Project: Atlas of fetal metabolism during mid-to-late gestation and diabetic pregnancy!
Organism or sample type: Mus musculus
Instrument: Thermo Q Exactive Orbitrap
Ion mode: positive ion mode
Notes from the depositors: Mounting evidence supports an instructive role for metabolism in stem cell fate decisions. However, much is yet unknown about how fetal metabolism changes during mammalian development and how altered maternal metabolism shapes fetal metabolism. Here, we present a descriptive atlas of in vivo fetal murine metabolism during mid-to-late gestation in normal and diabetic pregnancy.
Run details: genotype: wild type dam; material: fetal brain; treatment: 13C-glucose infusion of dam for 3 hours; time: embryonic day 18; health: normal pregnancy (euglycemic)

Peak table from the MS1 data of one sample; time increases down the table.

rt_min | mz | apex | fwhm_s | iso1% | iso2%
9.14 | 284.1327 | 1.5e4 | 31 | - | -
9.14 | 298.9919 | 1.4e4 | 13 | - | -
9.14 | 353.9191 | 1.4e4 | 13 | - | -
9.19 | 283.0179 | 1.6e5 | 19 | 18 | -
9.19 | 109.0761 | 1.4e5 | 28 | - | -
9.19 | 618.0717 | 1.4e5 | 31 | - | -
9.19 | 212.1275 | 1.3e5 | 95 | - | -
9.19 | 617.9466 | 9.5e4 | 44 | 45 | -
9.19 | 282.0994 | 5.9e4 | 28 | - | -
9.19 | 706.2242 | 5.5e4 | 28 | - | -
9.19 | 267.0560 | 5.4e4 | 22 | - | -
9.19 | 203.0420 | 4.4e4 | 22 | - | -
9.19 | 432.0649 | 4.3e4 | 16 | - | -
9.19 | 264.0463 | 4.2e4 | 22 | - | -
9.19 | 398.9925 | 4.1e4 | 25 | - | -
9.19 | 261.1200 | 4.1e4 | 38 | - | -
9.19 | 706.3675 | 4.1e4 | 38 | - | -
9.19 | 414.8825 | 3.8e4 | 16 | - | -
9.19 | 289.0375 | 3.7e4 | 16 | - | -
9.19 | 617.6960 | 3.6e4 | 28 | - | -
9.19 | 203.0181 | 3.3e4 | 19 | - | -
9.19 | 176.9610 | 3.1e4 | 25 | - | -
9.19 | 469.0480 | 3.1e4 | 19 | - | -
9.19 | 256.9269 | 2.8e4 | 19 | - | -
9.19 | 198.0756 | 2.8e4 | 16 | - | -
9.19 | 286.0280 | 2.8e4 | 13 | - | -
9.19 | 110.0794 | 2.7e4 | 25 | - | -
9.19 | 332.0523 | 2.7e4 | 28 | - | -
9.19 | 246.0357 | 2.6e4 | 19 | - | -
9.19 | 512.9467 | 2.4e4 | 16 | - | -
9.19 | 278.9086 | 2.0e4 | 16 | - | -
9.19 | 309.0141 | 1.9e4 | 16 | - | -
9.19 | 104.0591 | 1.2e4 | 44 | - | -
9.25 | 273.0358 | 1.0e5 | 22 | - | -
9.25 | 353.1327 | 8.1e4 | 22 | 20 | -
9.25 | 618.1972 | 7.3e4 | 44 | - | -
9.25 | 219.0047 | 6.3e4 | 16 | - | -
9.25 | 313.0280 | 6.2e4 | 16 | - | -
9.25 | 310.1111 | 5.5e4 | 19 | - | -
9.25 | 274.0392 | 5.2e4 | 16 | - | -
9.25 | 308.0748 | 4.9e4 | 28 | - | -
9.25 | 228.1224 | 4.7e4 | 92 | - | -
9.25 | 316.1321 | 4.4e4 | 19 | 35 | -
9.25 | 275.0428 | 4.4e4 | 16 | - | -
9.25 | 312.1187 | 4.1e4 | 19 | - | -
9.25 | 291.0463 | 3.8e4 | 19 | - | -
9.25 | 311.1150 | 3.6e4 | 16 | - | -
9.25 | 276.0461 | 3.5e4 | 16 | - | -
9.25 | 237.0151 | 3.3e4 | 16 | - | -
9.25 | 313.1222 | 2.4e4 | 16 | - | -
9.25 | 277.0493 | 2.4e4 | 16 | - | -
9.25 | 213.0472 | 2.3e4 | 13 | - | -
9.25 | 314.0315 | 2.3e4 | 13 | - | -
9.25 | 218.1238 | 1.9e4 | 13 | - | -
9.30 | 303.0462 | 4.7e4 | 22 | - | -
9.30 | 705.9381 | 3.3e4 | 44 | - | -
9.30 | 321.0567 | 3.0e4 | 19 | - | -
9.30 | 122.0811 | 2.8e4 | 98 | - | -
9.30 | 220.0080 | 2.4e4 | 16 | - | -
9.30 | 246.9843 | 1.8e4 | 25 | - | -
9.35 | 292.1321 | 1.7e5 | 16 | - | -
9.35 | 293.1354 | 1.0e5 | 16 | - | -
9.35 | 231.0103 | 8.3e4 | 28 | - | -
9.35 | 294.1390 | 4.6e4 | 16 | - | -
9.35 | 226.0551 | 4.5e4 | 41 | - | -
9.35 | 346.1234 | 3.1e4 | 28 | - | -
9.35 | 161.1279 | 2.7e4 | 22 | - | -
9.41 | 589.0418 | 7.6e4 | 16 | 48 | -
9.41 | 198.0269 | 7.4e4 | 19 | - | -
9.41 | 205.1177 | 5.4e4 | 16 | - | -
9.41 | 665.0367 | 4.4e4 | 16 | - | -
9.41 | 142.9477 | 3.9e4 | 25 | - | -
9.41 | 708.0784 | 3.6e4 | 13 | - | -
9.41 | 240.9243 | 3.4e4 | 22 | - | -
9.41 | 592.0519 | 3.0e4 | 13 | - | -
9.41 | 214.9703 | 3.0e4 | 60 | - | -
9.41 | 689.2079 | 2.8e4 | 16 | - | -
9.41 | 502.9841 | 2.6e4 | 13 | - | -
9.41 | 319.1598 | 2.4e4 | 19 | - | -
9.41 | 595.0615 | 2.2e4 | 16 | - | -
9.41 | 289.1132 | 2.2e4 | 44 | - | -
9.41 | 765.2022 | 2.0e4 | 13 | - | -
9.41 | 315.1846 | 1.9e4 | 25 | - | -
9.41 | 333.0580 | 1.6e4 | 13 | - | -
9.46 | 590.1068 | 1.4e5 | 19 | 12 | -
9.46 | 309.1644 | 4.9e4 | 41 | - | -
9.46 | 427.0937 | 4.8e4 | 22 | - | -
9.46 | 337.1704 | 3.6e4 | 16 | - | -
9.46 | 366.0948 | 2.0e4 | 16 | - | -
9.46 | 667.2261 | 1.9e4 | 22 | - | -
9.46 | 567.0600 | 1.9e4 | 13 | - | -
9.46 | 343.1908 | 1.8e4 | 16 | - | -
9.51 | 684.2532 | 1.5e5 | 25 | 31 | 9
9.51 | 681.0668 | 5.8e4 | 28 | - | -
9.56 | 212.0838 | 1.8e5 | 169 | - | -
9.56 | 212.1764 | 1.1e5 | 41 | - | -
9.56 | 260.0521 | 9.9e4 | 19 | - | -
9.56 | 212.0580 | 9.5e4 | 35 | 13 | -
9.56 | 596.1843 | 6.5e4 | 38 | - | -
9.56 | 228.1951 | 6.1e4 | 585 | - | -
9.56 | 596.0595 | 5.9e4 | 44 | - | -
9.56 | 649.0197 | 4.8e4 | 25 | - | -
9.56 | 595.9339 | 4.1e4 | 38 | 66 | -
9.56 | 605.9775 | 3.7e4 | 25 | - | -
9.56 | 125.0708 | 3.5e4 | 321 | - | -
9.56 | 725.9234 | 3.0e4 | 25 | - | -
9.56 | 538.0818 | 2.8e4 | 16 | - | -
9.56 | 426.9897 | 2.5e4 | 32 | - | -
9.56 | 244.1898 | 1.8e4 | 162 | - | -
9.56 | 596.5611 | 1.8e4 | 32 | - | -
9.56 | 594.6828 | 1.8e4 | 19 | - | -
9.56 | 680.7802 | 1.8e4 | 32 | - | -
9.56 | 97.0279 | 1.7e4 | 22 | - | -
9.56 | 386.0457 | 1.3e4 | 13 | - | -
9.56 | 747.9058 | 1.2e4 | 19 | - | -
9.56 | 282.2205 | 1.0e4 | 19 | - | -
9.62 | 546.9970 | 1.4e5 | 22 | 27 | 17
9.62 | 212.0110 | 1.2e5 | 16 | - | -
9.62 | 627.9467 | 1.2e5 | 25 | 28 | -
9.62 | 175.0895 | 1.0e5 | 320 | - | -
9.62 | 621.0659 | 1.0e5 | 35 | - | -
9.62 | 177.0501 | 8.9e4 | 16 | - | -
9.62 | 348.0689 | 8.3e4 | 22 | - | -
9.62 | 212.0807 | 7.3e4 | 124 | - | -
9.62 | 827.9202 | 6.3e4 | 45 | 129 | -
9.62 | 180.0439 | 5.4e4 | 48 | - | -
9.62 | 681.2099 | 5.3e4 | 28 | - | -
9.62 | 327.5954 | 4.4e4 | 16 | - | -
9.62 | 680.9237 | 3.9e4 | 44 | - | -
9.62 | 178.0535 | 3.4e4 | 16 | - | -
9.62 | 912.0006 | 2.8e4 | 16 | - | -
9.62 | 993.9030 | 2.7e4 | 35 | - | -
9.62 | 681.4968 | 2.4e4 | 22 | - | -
9.62 | 246.1327 | 2.4e4 | 204 | - | -
9.62 | 417.1600 | 2.1e4 | 19 | - | -
9.62 | 719.0880 | 2.0e4 | 32 | - | -
9.62 | 152.0560 | 1.9e4 | 13 | - | -
9.62 | 189.1480 | 1.4e4 | 78 | - | -
9.62 | 250.0373 | 1.0e4 | 25 | - | -
9.67 | 139.0175 | 1.7e5 | 51 | - | -
9.67 | 212.1296 | 1.2e5 | 80 | - | -
9.67 | 709.6458 | 1.1e5 | 32 | 41 | -
9.67 | 828.0867 | 9.6e4 | 38 | 64 | -
9.67 | 621.8180 | 9.6e4 | 22 | - | -
9.67 | 710.5046 | 9.5e4 | 38 | - | -
9.67 | 281.0726 | 7.1e4 | 19 | - | -
9.67 | 551.9507 | 5.6e4 | 35 | 32 | -
9.67 | 586.9740 | 5.5e4 | 22 | - | -
9.67 | 212.0642 | 4.9e4 | 60 | - | -
9.67 | 313.1744 | 4.9e4 | 335 | - | -
9.67 | 97.9915 | 4.2e4 | 38 | - | -
9.67 | 621.9436 | 4.2e4 | 38 | - | -
9.67 | 212.0687 | 3.5e4 | 19 | - | -
9.67 | 589.0078 | 3.2e4 | 22 | - | -
9.67 | 513.0177 | 3.2e4 | 19 | - | -
9.67 | 231.0355 | 3.2e4 | 13 | - | -
9.67 | 364.0988 | 2.2e4 | 13 | - | -
9.67 | 545.9470 | 1.7e4 | 13 | - | -
9.67 | 567.9678 | 1.5e4 | 19 | - | -
9.67 | 78.8809 | 1.5e4 | 25 | - | -
9.67 | 567.9289 | 1.5e4 | 16 | - | -
9.67 | 78.8968 | 1.3e4 | 38 | - | -
9.67 | 118.0685 | 1.2e4 | 28 | - | -
9.67 | 78.8649 | 1.2e4 | 22 | - | -
9.72 | 225.0151 | 1.7e5 | 19 | 18 | 12
9.72 | 319.1123 | 1.6e5 | 16 | - | -
9.72 | 212.0610 | 1.6e5 | 88 | 8 | -
9.72 | 710.3618 | 1.4e5 | 48 | - | -
9.72 | 284.0826 | 1.1e5 | 19 | - | -
9.72 | 828.4213 | 6.2e4 | 32 | - | -
9.72 | 768.0301 | 6.1e4 | 16 | - | -
9.72 | 267.0559 | 5.9e4 | 19 | - | -
9.72 | 212.1080 | 5.2e4 | 45 | - | -
9.72 | 596.3097 | 3.8e4 | 32 | - | -
9.72 | 790.0014 | 3.5e4 | 13 | - | -
9.72 | 750.0666 | 3.1e4 | 22 | - | -
9.72 | 484.2747 | 3.1e4 | 22 | - | -
9.72 | 127.0387 | 3.0e4 | 13 | - | -
9.72 | 462.1925 | 2.9e4 | 19 | - | -
9.72 | 212.1208 | 2.8e4 | 70 | - | -
9.72 | 249.0457 | 2.5e4 | 16 | - | -
9.72 | 228.0253 | 2.4e4 | 16 | - | -
9.72 | 282.0759 | 2.4e4 | 16 | - | -
9.72 | 207.0051 | 2.3e4 | 19 | - | -
9.72 | 283.0793 | 2.0e4 | 13 | - | -
9.72 | 304.0782 | 2.0e4 | 35 | - | -
9.72 | 649.9281 | 1.8e4 | 25 | - | -
9.72 | 246.0359 | 1.7e4 | 13 | - | -
9.72 | 681.6389 | 1.5e4 | 19 | - | -
9.72 | 164.0913 | 1.2e4 | 189 | - | -
9.78 | 744.0803 | 9.9e4 | 22 | 29 | -
9.78 | 283.0178 | 8.7e4 | 19 | - | -
9.78 | 277.1019 | 7.5e4 | 16 | - | -
9.78 | 290.1446 | 7.2e4 | 16 | - | -
9.78 | 262.1383 | 4.3e4 | 22 | - | -
9.78 | 320.1079 | 3.0e4 | 16 | - | -
9.78 | 221.1486 | 2.9e4 | 32 | - | -
9.78 | 993.5039 | 2.9e4 | 48 | - | -
9.78 | 372.5434 | 2.9e4 | 19 | - | -
9.78 | 622.0681 | 2.1e4 | 19 | - | -
